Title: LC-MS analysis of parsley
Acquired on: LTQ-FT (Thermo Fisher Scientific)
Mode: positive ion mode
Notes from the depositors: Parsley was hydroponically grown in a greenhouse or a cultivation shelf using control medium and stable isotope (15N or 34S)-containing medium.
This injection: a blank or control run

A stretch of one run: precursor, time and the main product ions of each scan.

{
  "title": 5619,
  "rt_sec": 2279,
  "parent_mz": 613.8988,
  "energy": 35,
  "masses": [282.0403, 356.0663, 356.9378, 358.0250, 413.3665, 469.5031, 570.4863, 582.4650, 595.7894, 613.9006],
  "heights": [3909, 3762, 2057, 2932, 3220, 2930, 2203, 3506, 10000, 2776]
}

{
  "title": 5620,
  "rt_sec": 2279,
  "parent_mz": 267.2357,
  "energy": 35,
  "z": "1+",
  "masses": [84.8878, 95.0535, 97.1045, 108.9362, 111.0165, 122.9597, 124.9585, 134.8314, 142.8619, 149.0300, 161.0957, 169.1678, 179.1491, 185.1312, 191.0240, 207.2379, 209.0808, 210.8111, 220.9538, 226.0936, 226.8916, 231.1366, 234.9141, 239.0748, 249.1581, 250.1445, 251.0294, 251.8808],
  "heights": [722, 1562, 894, 1350, 511, 750, 856, 453, 405, 1604, 523, 1797, 652, 382, 580, 1015, 775, 756, 1753, 676, 1132, 2852, 4106, 1560, 10000, 7510, 3589, 1014]
}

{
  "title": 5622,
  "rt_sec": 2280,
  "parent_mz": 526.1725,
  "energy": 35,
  "masses": [148.0721, 426.0682, 453.8838, 463.1219, 466.0727, 467.0655, 470.2938, 479.9164, 490.4083, 508.1598],
  "heights": [2499, 2350, 5918, 5859, 6187, 5454, 2445, 7837, 4946, 10000]
}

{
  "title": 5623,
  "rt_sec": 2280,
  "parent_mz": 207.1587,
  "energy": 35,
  "masses": [88.9418, 133.0359, 145.0249, 151.0129, 189.0907],
  "heights": [2319, 5010, 2888, 10000, 1066]
}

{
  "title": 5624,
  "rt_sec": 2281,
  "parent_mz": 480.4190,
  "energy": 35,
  "masses": [215.0943, 304.9790, 370.3829, 400.2720, 435.1143, 436.2447, 438.8405, 439.9253, 444.9237, 451.3052, 456.2043, 459.7931, 461.8933, 463.1742],
  "heights": [2230, 5684, 1902, 3047, 5400, 4038, 1400, 1261, 1533, 1132, 2228, 1119, 3477, 10000]
}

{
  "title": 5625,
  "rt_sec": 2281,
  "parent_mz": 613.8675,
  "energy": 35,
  "masses": [268.9681, 304.0189, 358.0180, 373.7460, 452.0552, 455.8555, 496.5663, 553.7363, 568.1535, 569.0997, 578.0710, 594.8491, 595.7849],
  "heights": [8779, 2825, 2888, 7549, 7822, 7490, 3672, 10000, 7012, 3662, 6455, 3921, 2615]
}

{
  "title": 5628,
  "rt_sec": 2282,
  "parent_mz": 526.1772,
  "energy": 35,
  "masses": [216.9967, 335.9857, 375.2877, 396.8689, 433.9360, 465.9081, 467.0924, 480.0356, 481.8117, 485.0040, 488.2184, 489.9704, 498.8121, 504.9859, 506.1191, 508.2211],
  "heights": [750, 818, 898, 1877, 3838, 654, 2510, 3264, 1487, 1716, 1627, 2505, 1311, 4993, 1960, 10000]
}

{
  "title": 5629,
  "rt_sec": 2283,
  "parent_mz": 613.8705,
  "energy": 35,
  "masses": [266.9279, 370.2498, 449.4693, 451.1111, 552.2604, 554.4901, 559.9301, 595.7180],
  "heights": [1241, 1562, 2144, 977, 2825, 2715, 2629, 10000]
}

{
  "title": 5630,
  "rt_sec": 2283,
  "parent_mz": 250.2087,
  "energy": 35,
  "masses": [101.9768, 114.9723, 115.9368, 116.9149, 136.0765, 168.0929, 172.9756, 173.9528, 176.1050, 180.0573, 186.9660, 190.9848, 194.1773, 204.1064, 205.0830, 209.0006, 215.2082, 221.8363, 226.7635, 230.8333, 232.1387, 232.9589, 233.9265],
  "heights": [569, 1946, 1906, 394, 1344, 346, 2307, 7324, 310, 1401, 1521, 534, 747, 2695, 360, 10000, 461, 696, 1139, 640, 3718, 2778, 896]
}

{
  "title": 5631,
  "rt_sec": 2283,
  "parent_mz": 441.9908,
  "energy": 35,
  "masses": [221.0949, 250.0347, 267.9115, 287.9417, 315.0062, 322.1638, 334.2812, 341.7450, 354.4269, 368.9365, 380.0108, 382.8233, 386.7535, 393.0670, 395.2669, 397.2364, 400.1590, 406.9216, 419.0991, 419.7582, 423.2445, 424.1356, 424.9868, 432.3386],
  "heights": [3142, 2939, 2944, 5674, 2961, 4116, 6421, 6479, 5928, 7241, 5034, 4319, 4514, 6138, 1578, 3740, 1567, 2354, 5454, 4324, 3550, 5483, 5020, 10000]
}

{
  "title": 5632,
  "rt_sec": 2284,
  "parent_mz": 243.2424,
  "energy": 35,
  "masses": [97.0081, 146.9210, 161.0486, 185.0832, 198.1654, 201.8947, 207.1739, 210.9812, 215.1224, 220.9854, 225.1007, 226.2245],
  "heights": [734, 491, 549, 444, 5640, 5308, 1771, 395, 909, 867, 10000, 559]
}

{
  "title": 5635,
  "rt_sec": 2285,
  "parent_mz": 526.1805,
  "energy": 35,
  "masses": [341.2372, 353.9296, 438.8846, 464.4461, 481.0096, 508.0671, 508.7278],
  "heights": [1857, 3274, 4407, 2944, 4106, 10000, 3147]
}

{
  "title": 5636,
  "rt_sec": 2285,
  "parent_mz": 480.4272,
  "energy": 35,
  "masses": [229.1742, 324.0794, 353.1296, 357.1599, 381.1736, 382.1985, 383.0710, 421.0470, 434.0009, 435.2532, 438.8779, 454.9357, 461.9757],
  "heights": [10000, 3052, 1906, 3245, 2991, 1713, 5923, 1898, 9609, 8193, 9111, 4927, 9355]
}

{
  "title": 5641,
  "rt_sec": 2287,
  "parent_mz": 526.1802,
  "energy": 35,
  "masses": [313.7220, 328.3613, 381.0441, 381.8474, 418.8463, 425.3929, 467.0237, 470.3198, 481.9879, 498.9009, 508.2115, 509.3588],
  "heights": [2384, 4565, 9893, 1406, 6641, 2408, 5928, 2449, 10000, 2178, 9004, 2457]
}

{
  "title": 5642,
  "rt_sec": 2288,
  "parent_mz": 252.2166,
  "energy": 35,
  "masses": [151.0766, 207.0232, 210.9076, 234.0060, 235.0102],
  "heights": [331, 10000, 2625, 1328, 463]
}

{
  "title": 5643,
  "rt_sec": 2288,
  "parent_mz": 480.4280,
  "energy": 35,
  "masses": [239.9737, 286.3130, 311.8887, 370.7840, 383.9431, 389.7867, 399.3128, 433.8162, 435.0746, 438.6975, 461.8745, 463.0355, 464.8547],
  "heights": [1630, 2271, 3386, 1292, 4006, 1940, 3184, 1624, 1997, 9800, 8223, 3196, 10000]
}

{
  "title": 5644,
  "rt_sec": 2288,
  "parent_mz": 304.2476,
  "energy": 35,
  "masses": [96.9795, 133.1710, 183.1201, 184.9396, 188.8631, 198.9960, 217.0655, 218.9871, 223.1169, 241.1407, 245.9424, 248.2103, 255.1894, 258.1686, 259.1601, 259.9561, 262.7424, 263.8878, 268.3040, 280.9692, 285.9500, 287.3273, 289.8430],
  "heights": [315, 468, 1365, 739, 327, 1128, 573, 1119, 569, 10000, 811, 842, 341, 777, 1514, 577, 4902, 929, 485, 994, 7090, 5894, 457]
}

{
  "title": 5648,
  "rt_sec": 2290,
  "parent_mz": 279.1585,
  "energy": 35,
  "masses": [148.9782, 167.0735, 204.7621, 221.0087, 237.9744, 243.0438, 261.2099],
  "heights": [2563, 458, 10000, 429, 381, 422, 1439]
}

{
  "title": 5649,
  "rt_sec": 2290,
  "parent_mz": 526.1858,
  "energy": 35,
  "masses": [259.1863, 362.2961, 414.0685, 445.1303, 464.2424, 467.8898, 489.9849, 508.0336, 509.3971, 516.5026],
  "heights": [638, 958, 897, 1450, 1918, 638, 2859, 10000, 4341, 1857]
}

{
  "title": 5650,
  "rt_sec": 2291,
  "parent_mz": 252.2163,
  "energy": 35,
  "masses": [151.1731, 188.9319, 207.1578, 211.0352, 216.1992, 217.1092, 228.8630, 233.9797, 235.2357, 242.7831],
  "heights": [310, 398, 10000, 2439, 323, 443, 1013, 1840, 461, 334]
}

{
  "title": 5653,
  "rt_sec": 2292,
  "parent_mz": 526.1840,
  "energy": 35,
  "masses": [363.1373, 376.9848, 397.9331, 424.2674, 467.2223, 471.2961, 480.1686, 481.8694, 492.0225, 497.4918, 500.8338, 507.7422, 509.1840, 517.5046],
  "heights": [3010, 1321, 3677, 3174, 2211, 2484, 3738, 4890, 922, 1450, 3572, 5518, 2351, 10000]
}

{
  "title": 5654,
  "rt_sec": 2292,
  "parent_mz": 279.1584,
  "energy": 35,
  "masses": [149.0257, 166.9725, 204.8715, 220.2328, 221.1771, 237.0737, 237.9039, 243.0836, 251.1106, 261.2468],
  "heights": [2710, 898, 10000, 309, 574, 363, 415, 633, 435, 1683]
}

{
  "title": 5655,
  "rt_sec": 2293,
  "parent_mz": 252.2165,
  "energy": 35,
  "masses": [151.0417, 207.0628, 211.0628, 233.9993, 235.0891],
  "heights": [331, 10000, 2197, 987, 839]
}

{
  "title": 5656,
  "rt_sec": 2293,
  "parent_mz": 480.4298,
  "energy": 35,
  "masses": [158.0034, 227.2757, 251.0662, 363.3597, 364.9789, 368.8176, 372.8506, 405.7063, 420.9010, 434.0288, 437.0178, 440.0054, 456.2216, 461.6999, 462.3130],
  "heights": [1151, 1298, 904, 1072, 1492, 2169, 1488, 1957, 1484, 2115, 1968, 1321, 649, 5566, 10000]
}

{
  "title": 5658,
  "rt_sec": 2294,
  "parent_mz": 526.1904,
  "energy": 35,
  "masses": [234.9589, 339.1989, 366.1581, 384.0828, 481.0051, 481.8743, 490.2528, 507.9296, 517.5032],
  "heights": [1013, 2981, 940, 1481, 1014, 1290, 910, 10000, 2700]
}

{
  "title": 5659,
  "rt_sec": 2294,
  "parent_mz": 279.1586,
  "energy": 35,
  "masses": [148.9857, 166.8694, 204.8731, 237.1193, 237.9807, 261.2390],
  "heights": [3130, 889, 10000, 657, 459, 1473]
}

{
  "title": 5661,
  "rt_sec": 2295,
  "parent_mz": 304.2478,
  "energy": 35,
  "masses": [113.0921, 131.1310, 183.0274, 190.2316, 199.2321, 217.9682, 222.2791, 241.0834, 248.0676, 258.1572, 258.8636, 259.7348, 262.8876, 269.0602, 280.7489, 286.1888, 287.0431, 301.9836],
  "heights": [929, 520, 2472, 318, 682, 654, 340, 9653, 444, 1851, 3220, 545, 5454, 2128, 1545, 8228, 10000, 410]
}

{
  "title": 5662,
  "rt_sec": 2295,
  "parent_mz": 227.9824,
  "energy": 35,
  "masses": [186.8768, 209.0743, 210.0904],
  "heights": [10000, 704, 979]
}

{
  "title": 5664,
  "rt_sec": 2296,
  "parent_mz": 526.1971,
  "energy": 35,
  "masses": [289.2142, 391.3204, 400.9301, 412.9781, 427.9086, 441.7909, 446.5156, 483.9088, 486.2324, 490.3582, 507.8824, 509.0082],
  "heights": [3811, 9775, 5474, 9009, 4099, 3711, 4373, 4146, 4106, 2717, 10000, 3542]
}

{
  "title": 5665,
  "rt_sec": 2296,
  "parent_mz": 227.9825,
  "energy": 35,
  "masses": [186.9468, 210.1575, 211.0532],
  "heights": [10000, 802, 458]
}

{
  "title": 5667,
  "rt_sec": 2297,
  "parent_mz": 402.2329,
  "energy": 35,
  "masses": [367.0869, 385.1130],
  "heights": [565, 10000]
}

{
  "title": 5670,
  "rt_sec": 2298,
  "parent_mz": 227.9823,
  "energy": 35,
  "masses": [186.8656, 209.0844, 210.0600],
  "heights": [10000, 653, 966]
}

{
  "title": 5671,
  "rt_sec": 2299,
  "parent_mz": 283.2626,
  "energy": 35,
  "masses": [82.9008, 92.9704, 94.9778, 109.1094, 112.9845, 121.0224, 123.0492, 127.1446, 133.0526, 135.0426, 139.0825, 149.0362, 151.1077, 153.0939, 155.0635, 163.2140, 166.1312, 167.1117, 168.9785, 177.1707, 213.1458, 241.1230, 241.9352, 247.1785, 265.1887, 267.0418, 267.9930],
  "heights": [366, 343, 1138, 938, 319, 1228, 529, 425, 338, 2595, 302, 2338, 892, 339, 673, 710, 531, 307, 321, 451, 729, 690, 583, 4766, 10000, 1193, 369]
}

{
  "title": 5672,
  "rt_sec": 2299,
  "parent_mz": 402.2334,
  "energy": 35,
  "masses": [367.1769, 385.1249],
  "heights": [404, 10000]
}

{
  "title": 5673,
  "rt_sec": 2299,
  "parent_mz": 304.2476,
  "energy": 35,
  "masses": [94.8751, 98.8813, 107.0118, 115.9466, 182.9857, 199.2559, 204.1725, 227.0863, 228.1312, 237.2457, 241.1076, 242.9691, 244.3071, 258.1324, 259.0646, 262.8124, 264.1159, 268.9978, 272.7625, 276.3045, 277.0290, 286.1586, 287.0161, 295.7870],
  "heights": [375, 314, 319, 1002, 1772, 447, 411, 392, 644, 357, 8003, 598, 428, 1505, 4702, 9883, 751, 1036, 319, 525, 394, 10000, 7949, 564]
}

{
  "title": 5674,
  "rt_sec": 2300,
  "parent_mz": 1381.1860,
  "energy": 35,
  "masses": [1362.7898],
  "heights": [10000]
}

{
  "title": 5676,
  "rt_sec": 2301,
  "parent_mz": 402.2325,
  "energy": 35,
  "masses": [385.1020],
  "heights": [10000]
}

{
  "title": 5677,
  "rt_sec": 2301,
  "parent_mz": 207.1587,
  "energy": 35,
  "masses": [88.8995, 118.9774, 132.9371, 144.9994, 151.0329, 189.1683],
  "heights": [2278, 339, 5259, 2837, 10000, 988]
}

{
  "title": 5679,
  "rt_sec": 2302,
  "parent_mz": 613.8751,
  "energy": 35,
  "masses": [416.0306, 583.6705],
  "heights": [10000, 5166]
}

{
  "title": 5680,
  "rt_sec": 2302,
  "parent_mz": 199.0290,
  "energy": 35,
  "masses": [66.9124, 68.9187, 71.0019, 72.0541, 79.0086, 80.9226, 82.9367, 83.9141, 85.9968, 92.9687, 94.9925, 96.0013, 97.0058, 99.9256, 107.0319, 109.0541, 111.0545, 113.9836, 121.0892, 124.1072, 125.0178, 128.0951, 135.1199, 156.2046, 158.0073, 163.0303, 180.0618, 181.0894],
  "heights": [1682, 3665, 1184, 1874, 1980, 3975, 10000, 1619, 2158, 5127, 5103, 1204, 8711, 2439, 4941, 1720, 6304, 3254, 5718, 1105, 1725, 2756, 1407, 1276, 5728, 2688, 1511, 4548]
}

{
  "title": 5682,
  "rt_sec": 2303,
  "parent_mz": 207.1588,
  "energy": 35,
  "masses": [89.0005, 133.0768, 145.0592, 151.0709, 189.1323],
  "heights": [2030, 5176, 3516, 10000, 1090]
}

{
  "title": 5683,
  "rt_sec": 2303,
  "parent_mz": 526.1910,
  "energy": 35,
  "masses": [341.8577, 475.7697, 481.9265, 485.0222, 488.1474, 489.8812, 508.2523, 510.2279, 516.6077, 517.3123],
  "heights": [5317, 3149, 7847, 3945, 4263, 2642, 6558, 10000, 6284, 9282]
}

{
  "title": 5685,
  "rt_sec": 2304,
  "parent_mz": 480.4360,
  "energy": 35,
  "masses": [277.9427, 353.1309, 391.1973, 434.2159, 436.3195, 436.9308, 438.9131, 444.7731, 462.2937],
  "heights": [4722, 1366, 3789, 1675, 4316, 2301, 10000, 3792, 1674]
}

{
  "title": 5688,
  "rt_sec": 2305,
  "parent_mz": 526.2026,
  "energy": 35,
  "masses": [384.8829, 466.4796, 479.9240, 483.4216, 485.3708, 507.8411, 508.8381],
  "heights": [8394, 10000, 5166, 1768, 3408, 2366, 6328]
}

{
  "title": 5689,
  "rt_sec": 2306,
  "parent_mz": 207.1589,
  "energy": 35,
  "masses": [88.9862, 132.9967, 145.0939, 151.0151, 189.1443],
  "heights": [2422, 5088, 3176, 10000, 822]
}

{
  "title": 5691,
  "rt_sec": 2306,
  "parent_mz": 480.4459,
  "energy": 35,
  "masses": [262.2140, 342.0362, 406.7679, 420.2056, 423.0692, 440.0737, 443.8251, 461.3839, 463.3422, 470.3753],
  "heights": [3601, 2908, 4424, 10000, 2910, 6602, 8208, 3435, 3721, 3442]
}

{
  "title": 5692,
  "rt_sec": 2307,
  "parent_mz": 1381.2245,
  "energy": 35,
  "masses": [1363.4279],
  "heights": [10000]
}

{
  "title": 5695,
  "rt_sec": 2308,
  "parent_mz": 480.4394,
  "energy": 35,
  "masses": [322.3585, 341.4166, 374.1989, 392.2037, 398.6715, 418.4254, 421.0212, 433.1369, 433.7829, 435.1928, 439.0111, 462.1368, 463.3732],
  "heights": [1169, 1442, 1078, 2708, 2264, 2874, 807, 1442, 1444, 2421, 988, 2424, 10000]
}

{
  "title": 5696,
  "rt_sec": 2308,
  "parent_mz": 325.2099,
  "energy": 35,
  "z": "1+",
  "masses": [268.1170, 269.1686, 307.2245],
  "heights": [3882, 10000, 402]
}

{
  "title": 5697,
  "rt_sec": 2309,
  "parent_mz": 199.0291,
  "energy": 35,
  "masses": [69.0110, 70.9738, 71.9038, 78.9247, 80.9177, 83.9496, 85.0299, 85.9883, 92.9054, 93.9357, 94.9512, 95.9376, 96.9895, 98.1238, 99.9856, 107.0074, 109.0396, 111.0061, 114.0368, 120.9408, 123.0749, 125.1253, 128.0893, 134.9910, 139.0537, 157.9257, 163.1217, 181.1552],
  "heights": [4543, 1223, 1989, 2277, 5308, 992, 988, 1211, 2358, 841, 4734, 938, 10000, 1046, 3230, 6685, 1555, 5459, 2607, 5381, 1243, 1680, 1932, 1632, 1385, 8003, 2578, 3289]
}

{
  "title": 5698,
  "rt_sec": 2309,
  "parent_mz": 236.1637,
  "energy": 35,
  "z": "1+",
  "masses": [151.1098, 165.9755, 180.0795, 220.9745],
  "heights": [654, 10000, 382, 386]
}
